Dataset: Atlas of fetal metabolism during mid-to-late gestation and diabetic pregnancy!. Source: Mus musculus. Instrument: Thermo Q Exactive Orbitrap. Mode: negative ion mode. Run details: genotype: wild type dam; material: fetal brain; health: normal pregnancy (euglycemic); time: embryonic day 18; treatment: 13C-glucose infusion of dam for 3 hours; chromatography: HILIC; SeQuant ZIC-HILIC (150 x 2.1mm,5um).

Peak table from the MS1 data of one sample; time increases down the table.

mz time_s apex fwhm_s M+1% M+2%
150.040 340 2.4e4 26 - -
192.086 340 2.2e4 19 - -
168.062 340 1.9e4 19 - -
194.990 340 1.9e4 63 - -
308.098 340 1.8e4 36 - -
252.045 340 1.8e4 13 - -
290.028 340 1.7e4 42 - -
336.119 340 1.6e4 22 - -
243.048 340 1.4e4 13 - -
233.076 343 1.9e5 26 11 -
143.044 343 8.7e4 29 - -
425.103 343 8.0e4 26 14 -
784.146 343 7.8e4 26 35 -
371.081 343 5.8e4 26 - -
302.134 343 4.8e4 26 - -
391.569 343 3.9e4 26 - -
360.103 343 2.7e4 26 - -
166.046 343 2.2e4 54 - -
191.001 343 2.1e4 48 - -
184.953 343 1.8e4 25 - -
188.938 343 1.8e4 42 - -
140.976 343 1.8e4 54 - -
274.027 343 1.5e4 16 - -
306.056 343 1.4e4 26 - -
186.060 343 1.4e4 13 - -
105.018 346 1.4e5 23 - -
182.954 346 7.1e4 57 - -
116.061 346 6.9e4 13 - -
191.054 346 3.1e4 70 - -
240.053 346 3.0e4 32 - -
108.028 346 2.0e4 16 - -
355.096 346 1.7e4 26 - -
154.946 346 1.4e4 54 - -
165.075 349 1.4e5 23 - -
190.987 349 5.2e4 54 - -
145.060 349 4.4e4 22 - -
361.123 349 4.1e4 47 - -
296.072 349 3.9e4 26 - -
191.037 349 3.3e4 73 - -
341.071 349 3.1e4 23 - -
384.095 349 2.6e4 51 - -
423.088 349 2.4e4 23 - -
283.077 349 1.9e4 32 - -
246.108 349 1.6e4 19 - -
201.086 349 1.6e4 38 - -
116.927 352 1.7e5 25 - -
365.034 352 1.2e5 73 13 -
182.995 352 1.1e5 22 - -
131.044 352 1.0e5 19 - -
88.039 352 9.9e4 25 - -
293.996 352 8.1e4 61 - -
187.107 352 8.1e4 19 - -
194.904 352 7.1e4 31 - -
254.032 352 6.0e4 25 - -
222.042 352 5.7e4 19 - -
347.024 352 5.1e4 50 - -
114.040 352 4.6e4 16 - -
143.914 352 3.9e4 51 - -
183.027 352 3.8e4 31 - -
218.029 352 3.8e4 31 - -
114.058 352 3.7e4 28 - -
189.075 352 3.4e4 57 - -
177.039 352 3.4e4 35 - -
138.021 352 3.1e4 16 - -
205.081 352 2.6e4 26 - -
129.037 352 2.5e4 47 - -
184.931 352 1.9e4 69 - -
390.979 352 1.8e4 48 - -
114.038 352 1.8e4 16 - -
166.016 352 1.8e4 16 - -
342.132 352 1.8e4 19 - -
127.997 352 1.8e4 34 - -
295.994 352 1.7e4 42 - -
172.045 352 1.7e4 19 - -
229.070 352 1.3e4 26 - -
212.022 356 7.5e4 19 - -
429.149 356 5.7e4 44 - -
226.037 356 5.0e4 25 - -
216.086 356 5.0e4 25 - -
117.064 356 4.6e4 25 - -
114.086 356 3.9e4 19 - -
305.061 356 3.5e4 16 - -
135.009 356 3.4e4 16 - -
253.030 356 3.1e4 41 - -
377.154 356 3.0e4 41 - -
182.980 356 2.8e4 47 - -
317.111 356 2.8e4 32 - -
191.088 356 2.7e4 41 - -
114.063 356 2.5e4 16 - -
603.144 356 2.3e4 13 - -
115.051 356 2.0e4 25 - -
174.076 356 1.9e4 44 - -
363.019 356 1.8e4 35 - -
339.092 356 1.7e4 16 - -
300.038 359 1.9e5 38 10 -
270.064 359 1.7e5 25 19 -
354.081 359 1.3e5 19 17 -
252.107 359 1.1e5 19 - -
135.022 359 9.5e4 21 - -
405.102 359 9.1e4 19 - -
354.030 359 8.7e4 19 - -
413.134 359 8.5e4 25 - -
242.040 359 8.5e4 25 - -
594.207 359 7.4e4 19 27 -
399.095 359 6.8e4 16 - -
316.979 359 6.2e4 16 - -
361.138 359 5.8e4 13 - -
351.072 359 5.3e4 22 - -
392.057 359 4.8e4 19 - -
218.021 359 4.8e4 22 - -
586.175 359 3.8e4 13 - -
163.038 359 3.4e4 22 - -
217.118 359 3.4e4 19 - -
602.239 359 3.2e4 19 - -
371.107 359 3.1e4 22 - -
332.133 359 3.0e4 12 - -
333.010 359 2.9e4 16 - -
308.011 359 2.6e4 22 - -
382.033 359 2.4e4 48 - -
379.014 359 2.3e4 64 - -
135.015 359 2.2e4 21 - -
369.108 359 2.1e4 22 - -
277.085 359 2.1e4 19 - -
178.053 359 2.1e4 19 - -
394.073 359 2.1e4 13 - -
376.063 359 1.8e4 16 - -
162.039 359 1.7e4 28 - -
114.956 359 1.7e4 57 - -
406.900 359 1.6e4 13 - -
308.056 359 1.6e4 19 - -
185.026 359 1.5e4 41 - -
297.242 359 1.2e4 31 - -
132.028 362 1.7e5 22 - -
252.064 362 1.4e5 25 14 13
239.002 362 1.0e5 19 - -
135.045 362 9.6e4 28 - -
334.990 362 9.2e4 16 - -
134.986 362 8.6e4 15 - -
294.086 362 8.3e4 18 - -
282.083 362 7.3e4 25 - -
167.011 362 4.7e4 22 - -
308.994 362 4.5e4 16 - -
114.050 362 4.2e4 28 - -
229.046 362 3.8e4 19 - -
220.081 362 3.2e4 50 - -
135.021 362 3.1e4 28 - -
180.091 362 2.9e4 19 - -
180.073 362 2.9e4 19 - -
311.113 362 2.9e4 15 - -
335.041 362 2.8e4 12 - -
238.006 362 2.6e4 12 - -
152.533 362 2.5e4 34 - -
324.055 362 2.4e4 22 - -
370.067 362 2.2e4 12 - -
255.034 362 2.0e4 15 - -
157.060 362 1.6e4 255 - -
309.045 365 1.7e5 28 13 -
273.027 365 1.2e5 21 - -
326.071 365 9.4e4 31 - -
159.076 365 6.9e4 21 - -
279.051 365 6.2e4 34 - -
331.069 365 4.1e4 21 - -
378.102 365 3.3e4 28 - -
356.118 365 3.3e4 28 - -
330.065 365 3.2e4 18 - -
290.087 365 3.0e4 18 - -
114.018 365 2.8e4 47 - -
181.060 365 1.6e4 32 - -
118.013 365 1.3e4 37 - -
341.170 368 1.8e5 18 17 -
164.037 368 1.6e5 18 - -
211.038 368 1.2e5 28 - -
141.065 368 8.2e4 21 - -
363.152 368 5.9e4 15 - -
552.257 368 3.0e4 15 - -
356.064 368 2.9e4 15 - -
345.066 368 2.3e4 21 - -
232.092 368 2.2e4 41 - -
287.097 368 2.1e4 15 - -
160.023 368 1.9e4 120 - -
169.085 368 1.6e4 15 - -
166.029 368 1.3e4 15 - -
172.096 368 1.2e4 15 - -
264.088 371 1.1e5 18 - -
245.113 371 8.4e4 25 - -
362.101 371 5.8e4 22 - -
339.190 371 4.0e4 15 - -
263.092 371 2.9e4 15 - -
320.078 371 2.6e4 12 - -
479.076 371 2.4e4 19 - -
184.987 371 2.3e4 172 - -
364.050 371 1.9e4 44 - -
385.060 371 1.6e4 12 - -
103.002 374 1.3e5 25 - -
73.028 374 1.3e5 44 - -
365.118 374 1.1e5 16 - -
347.108 374 8.6e4 12 - -
355.050 374 5.8e4 25 - -
193.034 374 3.7e4 28 - -
224.998 374 2.6e4 12 - -
